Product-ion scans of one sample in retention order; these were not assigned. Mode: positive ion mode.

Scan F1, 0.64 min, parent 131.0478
- 76.043,57
- 84.078,59
- 86.095,609
- 102.011,54
- 103.052,999
- 104.056,118
- 105.035,61
- 112.079,61
- 113.962,43
- 125.003,36
- 131.048,306

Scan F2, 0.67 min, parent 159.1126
- 78.996,81
- 86.093,179
- 90.939,72
- 97.064,66
- 100.075,636
- 106.995,46
- 113.088,83
- 113.107,380
- 116.067,124
- 123.054,83
- 124.999,259
- 128.950,104
- 135.957,69
- 142.088,127
- 152.995,86
- 159.109,999

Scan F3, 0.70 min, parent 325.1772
- 100.074,123
- 101.076,33
- 120.030,36
- 120.079,999
- 121.081,78
- 134.061,46
- 142.083,68
- 158.063,54
- 159.082,46
- 160.097,244
- 161.097,54
- 165.097,31
- 166.086,495
- 167.089,74
- 172.100,31
- 181.043,56
- 182.080,30
- 220.145,30
- 223.108,40
- 227.971,30
- 239.066,41
- 295.015,34

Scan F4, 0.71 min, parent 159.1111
- 76.926,48
- 78.995,75
- 86.100,46
- 95.971,46
- 97.068,66
- 100.075,999
- 101.059,70
- 113.059,44
- 113.105,508
- 113.964,92
- 118.084,51
- 125.000,42
- 125.956,46
- 128.949,42
- 141.102,68
- 142.083,46
- 146.960,53
- 153.959,108
- 159.110,616

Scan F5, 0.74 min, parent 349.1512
- 109.074,81
- 119.058,164
- 121.071,81
- 123.056,110
- 134.059,135
- 136.086,87
- 152.057,174
- 165.065,229
- 182.088,145
- 185.022,132
- 204.996,97
- 207.017,87
- 242.127,103
- 300.670,93
- 303.148,783
- 304.138,190
- 330.145,110
- 331.109,100
- 331.141,628
- 332.143,232
- 347.176,84
- 349.149,999

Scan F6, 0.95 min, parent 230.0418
- 85.027,605
- 105.043,709
- 120.067,657
- 165.027,631
- 170.042,709
- 173.075,999
- 189.028,447
- 198.102,578
- 230.044,736

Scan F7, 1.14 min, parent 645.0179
- 289.102,590
- 352.058,409
- 362.311,363
- 417.032,409
- 451.990,386
- 492.787,386
- 516.559,613
- 595.001,613
- 610.747,545
- 618.928,999
- 623.045,477
- 642.605,454

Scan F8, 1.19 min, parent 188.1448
- 86.095,137
- 97.967,37
- 99.082,75
- 114.050,55
- 114.095,46
- 114.971,85
- 118.061,55
- 128.104,267
- 129.108,60
- 135.943,39
- 145.132,999
- 145.928,71
- 146.138,44
- 153.950,41
- 154.960,50
- 159.965,69
- 160.974,55
- 169.138,158
- 170.108,66
- 174.968,48
- 181.948,84
- 188.146,284

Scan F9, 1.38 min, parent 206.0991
- 117.057,37
- 118.060,33
- 128.068,26
- 130.063,27
- 132.077,41
- 143.067,22
- 144.062,22
- 144.079,169
- 146.059,454
- 155.059,27
- 159.073,27
- 159.095,94
- 170.056,67
- 174.998,26
- 188.070,999
- 188.106,29
- 189.071,84

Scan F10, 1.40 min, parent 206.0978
- 85.066,33
- 115.056,27
- 116.047,42
- 118.063,122
- 139.982,25
- 143.071,25
- 144.080,136
- 146.058,345
- 159.088,74
- 160.076,28
- 161.050,26
- 163.002,20
- 169.988,21
- 170.059,35
- 171.066,30
- 177.003,21
- 188.070,999
- 189.073,137
- 190.076,29
- 197.031,20
- 206.098,27

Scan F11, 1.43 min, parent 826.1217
- 151.016,119
- 188.068,128
- 205.099,125
- 227.047,81
- 227.987,78
- 249.066,94
- 272.043,91
- 289.947,106
- 368.164,113
- 385.911,100
- 449.927,85
- 477.980,88
- 511.512,91
- 540.017,81
- 622.032,999
- 623.043,153
- 624.035,78
- 637.745,94
- 642.074,81
- 676.063,97
- 718.821,94
- 730.500,88

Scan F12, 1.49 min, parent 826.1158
- 188.073,422
- 188.931,80
- 204.085,111
- 205.095,301
- 229.925,90
- 306.272,111
- 393.964,73
- 414.920,86
- 416.775,90
- 456.936,69
- 498.947,86
- 504.952,111
- 508.867,100
- 540.008,83
- 553.387,100
- 573.039,97
- 602.014,73
- 621.942,135
- 622.029,999
- 623.027,353
- 719.396,73
- 751.491,97

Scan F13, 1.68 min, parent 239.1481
- 87.044,48
- 89.058,999
- 90.059,84
- 92.054,60
- 100.060,48
- 100.112,39
- 107.048,60
- 107.072,47
- 133.084,508
- 136.930,63
- 141.012,104
- 150.008,32
- 177.092,45
- 177.113,136
- 198.011,41
- 206.911,33
- 214.931,41
- 222.071,39
- 228.116,54
- 239.151,508

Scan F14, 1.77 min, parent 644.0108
- 218.969,103
- 286.797,53
- 303.082,53
- 316.059,116
- 323.223,56
- 344.105,56
- 352.906,83
- 355.867,53
- 373.830,76
- 418.980,80
- 449.224,90
- 452.073,86
- 510.767,70
- 514.110,70
- 523.419,106
- 527.033,76
- 556.670,53
- 622.063,143
- 629.131,76
- 644.012,999

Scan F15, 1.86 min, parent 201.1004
- 114.970,48
- 116.051,38
- 128.948,143
- 133.052,41
- 135.942,52
- 153.956,60
- 158.088,107
- 160.945,60
- 163.149,52
- 173.068,41
- 176.974,122
- 181.028,48
- 201.102,999

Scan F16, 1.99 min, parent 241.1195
- 84.091,63
- 103.072,93
- 130.084,90
- 134.096,999
- 135.096,103
- 145.051,100
- 161.996,70
- 162.091,77
- 177.106,70
- 180.019,423
- 182.002,77
- 183.999,67
- 188.071,80
- 191.009,107
- 194.942,90
- 195.113,90
- 197.130,659
- 198.133,153
- 210.909,77
- 213.009,53
- 230.092,60

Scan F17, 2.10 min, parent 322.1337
- 107.047,156
- 135.967,174
- 140.072,138
- 146.056,132
- 181.105,150
- 185.131,174
- 192.002,126
- 200.971,156
- 201.115,174
- 207.052,156
- 228.065,156
- 235.979,150
- 245.088,144
- 251.078,114
- 260.970,169
- 261.127,259
- 276.971,138
- 277.200,150
- 306.137,223
- 319.132,114
- 320.138,999
- 322.134,620

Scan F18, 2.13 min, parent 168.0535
- 84.959,48
- 126.039,59
- 132.978,88
- 133.029,102
- 143.994,102
- 148.056,75
- 149.966,96
- 151.102,51
- 168.054,999

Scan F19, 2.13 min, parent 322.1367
- 107.038,32
- 136.092,36
- 158.114,43
- 173.992,40
- 180.066,30
- 193.053,28
- 209.125,25
- 216.948,35
- 223.109,38
- 233.120,35
- 236.059,34
- 261.129,61
- 262.134,37
- 269.051,29
- 275.059,44
- 282.091,26
- 302.157,42
- 311.061,31
- 319.128,66
- 320.074,41
- 320.140,999
- 322.132,135

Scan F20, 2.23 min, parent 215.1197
- 139.053,44
- 152.112,33
- 157.068,50
- 158.114,33
- 164.911,28
- 173.072,116
- 174.075,31
- 186.090,33
- 191.063,46
- 196.029,31
- 199.134,26
- 205.085,54
- 215.120,999

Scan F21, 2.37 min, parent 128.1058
- 86.096,195
- 110.060,69
- 128.105,999

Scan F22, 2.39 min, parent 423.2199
- 120.086,97
- 163.142,86
- 182.111,78
- 189.122,102
- 254.175,94
- 268.128,81
- 281.803,136
- 292.065,107
- 313.162,97
- 323.087,83
- 359.115,86
- 364.117,110
- 364.670,89
- 373.079,91
- 373.129,86
- 399.159,89
- 403.223,83
- 414.204,97
- 420.219,141
- 421.124,86
- 421.158,104
- 423.221,999

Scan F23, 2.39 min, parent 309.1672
- 113.118,65
- 124.084,82
- 132.076,76
- 132.099,63
- 160.113,68
- 160.986,60
- 162.026,103
- 173.062,57
- 175.123,101
- 193.099,106
- 194.075,84
- 221.041,68
- 236.988,60
- 241.095,60
- 245.090,65
- 247.073,90
- 248.135,76
- 262.130,71
- 267.132,76
- 307.112,71
- 307.145,93
- 309.169,999

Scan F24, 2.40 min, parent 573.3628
- 115.076,24
- 119.086,22
- 133.103,28
- 163.146,27
- 173.094,24
- 175.113,53
- 179.107,45
- 189.126,24
- 191.146,33
- 193.123,71
- 215.143,48
- 223.169,41
- 233.154,106
- 251.164,104
- 269.174,999
- 270.177,246

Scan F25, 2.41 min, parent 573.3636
- 135.116,28
- 147.119,34
- 151.117,21
- 191.138,65
- 193.119,32
- 205.159,33
- 215.143,28
- 221.151,21
- 223.165,22
- 233.154,124
- 251.162,164
- 252.172,23
- 269.173,999
- 270.179,202
- 271.178,33
- 287.191,31

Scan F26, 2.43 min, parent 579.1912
- 202.083,23
- 292.969,43
- 293.013,999
- 294.016,134
- 295.006,125
- 301.156,21
- 307.123,20
- 309.166,144
- 311.022,65
- 353.066,30
- 393.211,25
- 530.125,23
- 545.097,22

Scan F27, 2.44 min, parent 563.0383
- 132.079,26
- 156.008,35
- 208.102,28
- 213.039,30
- 217.049,33
- 270.992,25
- 271.027,82
- 272.030,24
- 291.161,31
- 293.013,999
- 293.101,73
- 293.127,39
- 294.019,122
- 295.008,113
- 295.124,40
- 311.004,28
- 312.008,26
- 433.043,25
- 441.048,31
- 441.082,37
- 475.307,28
- 561.237,31

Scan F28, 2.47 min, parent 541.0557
- 108.040,30
- 156.011,571
- 157.013,34
- 158.005,34
- 269.137,27
- 271.032,999
- 272.035,129
- 273.025,90
- 459.276,27

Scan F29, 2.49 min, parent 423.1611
- 89.059,28
- 116.062,32
- 161.107,25
- 168.993,24
- 177.047,25
- 196.083,27
- 197.132,34
- 217.026,28
- 217.067,33
- 238.081,25
- 242.796,33
- 249.071,30
- 277.054,28
- 305.152,56
- 362.967,34
- 363.163,317
- 364.166,98
- 366.171,32
- 376.464,43
- 404.145,26
- 421.166,999
- 423.159,453

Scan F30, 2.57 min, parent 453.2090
- 146.048,15
- 151.115,16
- 159.094,15
- 163.090,16
- 177.039,11
- 178.120,14
- 206.069,12
- 226.087,13
- 227.131,16
- 233.160,12
- 259.095,12
- 275.175,13
- 279.149,14
- 287.130,17
- 369.777,17
- 394.132,12
- 395.165,11
- 408.195,21
- 418.079,12
- 450.705,14
- 451.215,53
- 453.208,999

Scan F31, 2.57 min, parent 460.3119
- 89.056,73
- 96.062,53
- 115.077,66
- 133.085,70
- 134.091,75
- 136.039,61
- 155.037,53
- 170.026,61
- 176.023,51
- 186.082,51
- 203.096,51
- 209.109,51
- 215.136,55
- 221.135,62
- 246.124,61
- 261.108,66
- 315.152,86
- 399.244,81
- 403.208,72
- 415.254,108
- 425.201,61
- 460.315,999

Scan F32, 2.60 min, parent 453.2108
- 393.209,113
- 394.213,25
- 451.214,999
- 453.210,90

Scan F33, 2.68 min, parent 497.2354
- 93.070,10
- 165.103,11
- 186.142,10
- 194.097,11
- 215.012,10
- 249.012,11
- 289.168,13
- 321.099,11
- 326.987,11
- 335.660,12
- 375.063,14
- 376.190,15
- 415.125,10
- 437.229,79
- 438.245,11
- 443.318,11
- 452.473,12
- 495.048,12
- 495.168,18
- 495.186,21
- 495.241,354
- 497.234,999

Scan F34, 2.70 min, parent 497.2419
- 437.235,133
- 495.240,999
- 497.238,160

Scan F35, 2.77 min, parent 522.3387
- 87.043,29
- 89.058,541
- 133.085,494
- 134.089,34
- 177.111,201
- 178.114,25
- 221.137,69
- 265.163,37
- 309.190,33
- 415.253,25
- 459.281,25
- 503.306,999
- 504.309,222
- 505.314,57
- 520.332,875
- 522.336,63

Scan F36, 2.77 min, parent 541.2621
- 79.020,13
- 131.049,12
- 151.042,11
- 165.092,10
- 207.121,10
- 244.074,9
- 257.087,25
- 284.138,10
- 307.005,10
- 311.149,12
- 318.028,9
- 323.088,9
- 326.105,10
- 365.172,10
- 381.048,10
- 383.010,14
- 521.149,11
- 523.302,9
- 536.671,10
- 539.163,12
- 539.268,34
- 541.262,999

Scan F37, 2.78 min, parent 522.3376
- 87.042,35
- 89.058,424
- 90.062,22
- 133.085,494
- 134.089,46
- 177.111,220
- 221.137,67
- 265.164,38
- 309.187,21
- 459.281,24
- 503.306,999
- 504.308,234
- 505.310,48
- 520.332,925
- 522.341,43

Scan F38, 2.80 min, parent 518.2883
- 87.042,57
- 89.059,424
- 103.037,109
- 133.085,431
- 177.111,162
- 178.117,25
- 221.137,80
- 265.164,37
- 283.175,27
- 459.270,28
- 503.306,999
- 504.310,177
- 518.287,33

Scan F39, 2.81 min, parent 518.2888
- 87.042,52
- 89.058,602
- 103.037,290
- 131.070,76
- 133.084,492
- 147.063,44
- 175.097,43
- 177.111,260
- 178.109,38
- 191.090,44
- 221.137,93
- 235.116,80
- 265.159,36
- 309.186,45
- 327.202,32
- 354.220,45
- 459.296,73
- 471.306,37
- 503.235,52
- 503.306,999
- 504.307,181
- 518.288,55

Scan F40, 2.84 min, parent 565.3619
- 87.043,38
- 89.058,415
- 131.070,22
- 133.085,424
- 175.096,23
- 177.111,223
- 221.135,61
- 265.162,36
- 309.189,29
- 353.218,24
- 503.307,28
- 547.332,999
- 548.336,229
- 549.340,61
- 565.362,444

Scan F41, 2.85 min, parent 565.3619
- 87.043,32
- 89.059,383
- 131.070,20
- 133.085,420
- 134.088,30
- 177.111,212
- 221.137,48
- 265.163,30
- 309.189,27
- 353.216,23
- 503.307,20
- 547.332,999
- 548.334,266
- 549.337,66
- 565.361,401

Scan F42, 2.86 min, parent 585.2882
- 173.020,12
- 203.139,17
- 251.130,12
- 315.217,11
- 320.100,12
- 320.170,14
- 327.099,12
- 328.076,13
- 379.089,11
- 416.186,13
- 454.110,13
- 455.988,12
- 465.264,11
- 525.284,34
- 526.297,17
- 527.140,12
- 531.249,14
- 531.966,14
- 544.306,12
- 570.137,11
- 583.294,147
- 585.289,999

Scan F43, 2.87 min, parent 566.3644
- 89.058,228
- 133.085,250
- 177.111,132
- 221.138,42
- 265.163,21
- 547.332,673
- 548.335,145
- 549.339,39
- 564.358,999
- 566.365,59

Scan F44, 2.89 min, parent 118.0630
- 94.941,47
- 118.063,999

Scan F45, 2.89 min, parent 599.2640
- 123.088,116
- 156.011,84
- 161.030,71
- 170.026,103
- 183.008,76
- 227.039,79
- 231.091,90
- 249.082,90
- 257.119,79
- 281.078,87
- 314.967,97
- 315.180,76
- 315.213,95
- 367.126,140
- 385.216,97
- 454.734,76
- 523.446,79
- 539.258,111
- 557.836,84
- 597.280,395
- 597.354,79
- 599.272,999

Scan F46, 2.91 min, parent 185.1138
- 97.963,81
- 98.972,65
- 105.065,106
- 111.072,59
- 119.086,53
- 143.954,96
- 163.112,230
- 163.934,81
- 181.101,125
- 182.131,103
- 185.114,999

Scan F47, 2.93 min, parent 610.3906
- 87.043,34
- 89.059,268
- 133.085,278
- 177.111,124
- 221.139,27
- 591.359,431
- 592.362,116
- 593.361,20
- 608.386,999
- 610.390,66

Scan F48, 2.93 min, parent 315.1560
- 89.055,83
- 120.079,49
- 133.086,39
- 144.077,29
- 145.017,38
- 161.064,92
- 163.026,55
- 177.111,54
- 181.214,31
- 183.075,32
- 189.044,61
- 207.051,65
- 218.099,56
- 240.106,43
- 251.081,116
- 252.086,37
- 262.126,57
- 271.123,54
- 277.093,39
- 293.143,84
- 313.154,31
- 315.155,999

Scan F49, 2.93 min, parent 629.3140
- 135.078,12
- 187.077,15
- 191.080,11
- 191.143,12
- 220.140,14
- 229.003,14
- 245.934,13
- 321.171,14
- 334.959,14
- 336.036,12
- 341.170,11
- 370.864,12
- 386.225,17
- 443.258,15
- 547.610,14
- 555.391,12
- 595.200,11
- 611.286,21
- 626.279,17
- 627.330,65
- 627.546,14
- 629.313,999

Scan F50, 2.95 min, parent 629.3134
- 569.316,123
- 570.320,27
- 627.321,999
- 629.315,548

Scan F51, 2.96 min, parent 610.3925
- 87.042,27
- 89.059,364
- 90.062,25
- 133.085,416
- 175.093,31
- 177.112,131
- 265.160,23
- 547.333,22
- 591.357,448
- 592.361,129
- 593.364,22
- 608.289,20
- 608.386,999
- 610.392,61

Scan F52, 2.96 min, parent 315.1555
- 105.069,79
- 131.087,77
- 145.009,72
- 155.017,63
- 156.064,75
- 161.064,124
- 166.090,210
- 193.184,65
- 194.037,65
- 205.093,124
- 217.992,70
- 232.133,70
- 240.110,68
- 251.084,86
- 262.125,63
- 271.131,91
- 278.094,117
- 293.104,75
- 293.146,142
- 295.207,89
- 296.179,72
- 315.155,999

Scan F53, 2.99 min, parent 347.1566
- 142.031,55
- 148.072,115
- 168.106,51
- 177.229,66
- 178.995,55
- 204.066,363
- 213.122,51
- 225.029,55
- 233.087,96
- 236.092,57
- 248.025,60
- 249.100,66
- 250.181,87
- 261.094,59
- 262.078,51
- 277.118,53
- 314.668,53
- 323.058,62
- 328.204,51
- 329.150,91
- 330.171,64
- 347.155,999

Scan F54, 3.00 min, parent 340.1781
- 89.060,34
- 119.095,10
- 133.084,10
- 136.079,11
- 164.073,13
- 166.089,13
- 169.079,9
- 172.144,7
- 182.081,8
- 188.104,12
- 224.136,8
- 253.086,7
- 268.085,7
- 273.323,8
- 285.185,13
- 286.130,9
- 316.155,9
- 316.655,7
- 335.912,9
- 337.172,8
- 338.169,37
- 340.178,999

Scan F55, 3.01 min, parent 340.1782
- 89.057,29
- 107.089,24
- 120.043,12
- 126.096,16
- 143.124,12
- 157.078,14
- 166.087,25
- 168.993,16
- 176.027,14
- 177.082,19
- 182.083,14
- 189.106,13
- 191.034,14
- 191.102,24
- 197.156,13
- 210.114,12
- 211.130,23
- 300.085,12
- 329.703,17
- 337.670,30
- 338.170,38
- 340.179,999

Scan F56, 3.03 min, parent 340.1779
- 144.073,59
- 145.017,24
- 148.124,24
- 166.060,26
- 172.134,28
- 177.111,25
- 183.080,35
- 191.102,26
- 193.128,24
- 194.080,24
- 210.118,30
- 232.135,37
- 233.137,28
- 235.096,35
- 256.058,34
- 270.176,38
- 322.156,26
- 323.143,33
- 323.183,32
- 324.211,28
- 338.176,67
- 340.179,999

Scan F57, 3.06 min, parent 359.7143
- 89.059,999
- 133.084,455
- 134.086,118
- 144.076,516
- 164.208,70
- 166.090,559
- 177.112,342
- 178.119,73
- 188.102,481
- 189.038,63
- 210.116,102
- 221.139,80
- 232.134,268
- 239.141,85
- 251.080,68
- 276.152,63
- 277.100,146
- 283.171,65
- 337.167,136
- 340.208,102
- 351.200,544
- 351.709,73

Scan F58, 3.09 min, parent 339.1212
- 80.053,102
- 89.058,999
- 102.067,257
- 111.072,50
- 115.912,36
- 124.079,209
- 131.069,38
- 133.085,780
- 146.092,71
- 148.075,50
- 155.098,141
- 166.083,37
- 177.111,359
- 178.119,40
- 184.092,33
- 199.123,77
- 221.138,60
- 239.143,30
- 243.149,80
- 309.192,65
- 310.237,32
- 339.117,139

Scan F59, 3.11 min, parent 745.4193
- 90.060,6
- 133.083,35
- 134.089,19
- 177.110,15
- 185.080,7
- 245.161,6
- 260.048,7
- 275.111,8
- 309.087,6
- 537.967,6
- 545.730,6
- 621.427,8
- 630.024,7
- 725.366,6
- 738.379,6
- 741.448,9
- 741.493,15
- 741.551,6
- 742.393,6
- 742.481,32
- 743.460,10
- 745.420,999

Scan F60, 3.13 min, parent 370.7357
- 80.054,67
- 87.043,41
- 89.058,999
- 102.066,106
- 111.073,57
- 124.081,126
- 133.085,939
- 146.094,93
- 155.098,200
- 164.104,53
- 168.108,44
- 175.095,43
- 177.111,451
- 188.103,134
- 190.120,41
- 199.124,193
- 221.137,168
- 243.150,84
- 309.187,71
- 362.221,129
- 362.718,77
- 369.191,71

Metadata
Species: Homo sapiens
Instrument: maXis
Preparation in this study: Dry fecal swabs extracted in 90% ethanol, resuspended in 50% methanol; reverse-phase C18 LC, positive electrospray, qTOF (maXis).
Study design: Untargeted LC-MS/MS metabolomics of fecal swab samples from a large citizen-science human gut cohort.
Sample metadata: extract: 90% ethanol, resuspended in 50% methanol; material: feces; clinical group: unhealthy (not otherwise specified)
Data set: AmericanGut3K dataset
